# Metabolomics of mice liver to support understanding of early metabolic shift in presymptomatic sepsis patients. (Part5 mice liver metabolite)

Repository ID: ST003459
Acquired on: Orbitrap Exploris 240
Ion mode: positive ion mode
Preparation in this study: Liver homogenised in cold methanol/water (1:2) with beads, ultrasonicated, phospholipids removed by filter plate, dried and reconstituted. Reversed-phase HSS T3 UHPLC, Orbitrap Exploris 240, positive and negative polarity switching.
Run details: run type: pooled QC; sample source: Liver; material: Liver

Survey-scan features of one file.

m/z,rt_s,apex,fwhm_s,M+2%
681.842,403,2.1e5,3,-
740.434,403,2.1e5,5,-
842.961,403,2.0e5,3,-
684.400,403,2.0e5,3,-
275.160,403,1.1e6,3,-
559.344,403,7.1e5,3,-
295.114,403,5.0e5,3,-
297.142,403,4.2e5,2,-
435.248,403,4.1e5,3,-
536.798,403,3.9e5,4,-
723.604,403,3.6e5,2,-
490.544,403,2.7e5,3,-
408.250,403,2.6e5,3,-
702.714,403,2.6e5,4,-
556.297,403,2.6e5,3,-
73.065,403,1.9e5,7,-
393.756,403,1.7e5,3,-
746.397,403,1.6e5,6,-
769.405,403,1.6e5,3,-
754.413,403,1.4e5,3,-
626.839,403,1.4e5,3,-
703.610,404,8.9e5,3,-
407.265,404,6.5e5,3,-
186.149,404,5.0e5,3,-
357.215,404,4.7e5,3,-
730.407,404,4.3e5,3,-
315.105,404,3.1e5,5,-
306.191,404,3.0e5,3,-
928.829,404,2.6e5,3,-
680.391,404,2.5e5,4,-
697.374,404,2.1e5,3,-
732.743,404,1.5e5,4,-
525.299,405,1.2e6,3,-
261.145,405,1.0e6,3,-
263.142,405,9.5e5,2,-
309.181,405,6.6e5,3,-
480.587,405,6.1e5,3,-
703.358,405,5.8e5,3,-
728.870,405,5.2e5,3,-
755.896,405,4.7e5,3,-
937.477,405,4.6e5,3,-
206.154,405,4.6e5,3,-
594.002,405,3.7e5,3,-
713.423,405,3.6e5,4,-
971.494,405,3.4e5,3,-
728.623,405,3.1e5,3,-
588.310,405,2.9e5,3,-
730.574,405,2.4e5,3,-
610.325,405,2.2e5,5,-
588.018,405,1.4e6,3,-
604.352,405,1.3e6,3,-
180.102,405,1.1e6,3,-
132.102,405,9.4e5,3,-
710.439,405,9.0e5,3,-
566.810,405,6.4e5,4,-
245.150,405,5.3e5,3,-
473.961,405,4.6e5,3,-
561.819,405,4.4e5,3,-
340.260,405,4.4e5,3,-
529.281,405,4.4e5,3,-
764.918,405,3.9e5,3,-
243.170,405,3.8e5,3,-
765.169,405,3.4e5,3,-
403.236,405,3.1e5,3,-
310.150,405,2.8e5,5,-
123.117,405,2.7e5,3,-
718.738,405,2.2e5,3,-
502.776,405,2.2e5,3,-
743.395,405,2.0e5,5,-
551.318,405,1.5e5,3,-
519.720,406,1.1e6,3,-
634.682,406,8.4e5,2,-
393.731,406,8.3e5,3,-
86.096,406,7.8e5,3,-
588.995,406,5.5e5,3,-
490.289,406,3.5e5,3,-
435.272,406,3.0e5,5,-
822.439,406,2.1e5,3,-
786.458,406,2.1e5,3,-
166.086,406,1.5e5,3,-
362.208,407,9.6e5,4,-
275.113,407,6.5e5,6,-
660.886,407,5.2e5,3,-
782.953,407,5.1e5,3,-
472.782,407,4.9e5,3,-
782.811,407,4.8e5,3,-
303.132,407,4.6e5,3,-
309.144,407,4.5e5,3,-
626.388,407,4.5e5,3,-
824.499,407,4.4e5,3,-
291.134,407,4.3e5,3,-
660.634,407,4.2e5,3,-
782.670,407,3.9e5,3,-
800.096,407,3.7e5,3,-
783.098,407,3.4e5,3,-
233.102,407,3.3e5,5,-
800.429,407,2.6e5,4,-
913.111,407,2.5e5,3,-
504.319,407,1.9e5,3,-
293.123,407,1.8e5,3,-
143.107,407,1.8e5,24,-
117.091,407,1.8e5,9,-
190.086,407,1.6e5,8,-
530.330,407,8.8e5,3,-
613.332,407,5.0e5,3,-
623.838,407,3.5e5,3,-
492.291,407,3.1e5,3,-
796.437,407,2.5e5,3,-
768.428,407,2.0e5,3,-
796.990,407,1.9e5,3,-
306.145,408,1.0e6,3,-
435.228,408,6.0e5,3,-
423.258,408,5.6e5,3,-
457.209,408,5.1e5,3,-
572.815,408,5.0e5,3,-
678.359,408,4.5e5,3,-
193.143,408,4.1e5,5,-
617.675,408,3.7e5,3,-
577.641,408,3.0e5,3,-
215.126,408,1.8e5,9,-
744.408,408,1.7e5,4,-
628.353,408,1.7e5,4,-
328.233,408,1.5e5,3,-
641.332,408,1.4e5,3,-
568.309,408,1.4e5,3,-
695.165,408,1.3e5,3,-
352.221,409,1.1e6,3,-
643.660,409,6.7e5,3,-
199.144,409,3.5e5,3,-
835.286,409,3.2e5,3,-
521.970,409,2.5e5,3,-
835.118,409,2.5e5,3,-
488.308,409,2.4e5,3,-
835.620,409,2.3e5,3,-
688.848,409,2.1e5,3,-
713.631,409,1.7e5,3,-
311.206,409,1.3e5,3,-
847.468,409,6.9e5,3,-
681.705,409,6.4e5,3,-
839.473,409,5.8e5,3,-
565.314,409,5.3e5,3,-
533.314,409,4.9e5,3,-
792.091,409,3.2e5,3,-
836.439,409,2.9e5,3,-
316.692,409,2.8e5,3,-
880.211,409,2.5e5,3,-
792.490,409,1.6e5,3,-
594.317,409,1.6e5,3,-
858.462,409,1.3e5,3,-
803.304,409,1.3e5,3,-
249.127,410,1.4e6,3,-
495.821,410,1.1e6,3,-
608.385,410,9.2e5,3,-
696.796,410,7.7e5,3,-
696.596,410,6.9e5,3,-
316.223,410,5.3e5,3,-
696.996,410,4.7e5,3,-
580.831,410,4.0e5,5,-
399.696,410,3.3e5,3,-
673.790,410,3.1e5,3,-
338.205,410,3.0e5,9,-
556.805,410,2.9e5,4,-
697.196,410,2.8e5,3,-
773.426,410,2.5e5,3,-
107.085,410,2.3e5,4,-
653.969,410,2.2e5,4,-
125.096,410,1.8e5,21,-
854.476,411,1.0e6,3,-
569.986,411,9.8e5,3,-
631.817,411,8.6e5,3,-
188.128,411,6.4e5,3,-
498.832,411,5.1e5,3,-
714.902,411,4.4e5,4,-
580.664,411,4.2e5,3,-
696.396,411,3.9e5,3,-
557.334,411,3.6e5,2,-
715.056,411,3.4e5,3,-
153.091,411,3.1e5,5,-
870.743,411,2.9e5,3,-
152.107,411,2.7e5,4,-
433.248,411,2.7e5,4,-
652.013,411,2.7e5,5,-
803.590,411,2.6e5,3,-
202.144,411,2.4e5,3,-
644.690,411,2.4e5,3,-
603.344,411,2.4e5,3,-
652.733,411,2.0e5,3,-
142.123,411,2.0e5,3,-
786.746,411,1.7e5,3,-
803.444,411,1.7e5,7,-
803.730,411,1.6e5,4,-
290.150,411,9.5e5,3,-
387.260,411,4.6e5,3,-
302.208,411,3.7e5,3,-
635.370,411,3.3e5,3,-
232.154,411,2.7e5,3,-
211.133,411,1.9e5,15,-
141.091,411,1.4e5,6,-
320.161,412,1.3e6,3,-
623.318,412,9.5e5,3,-
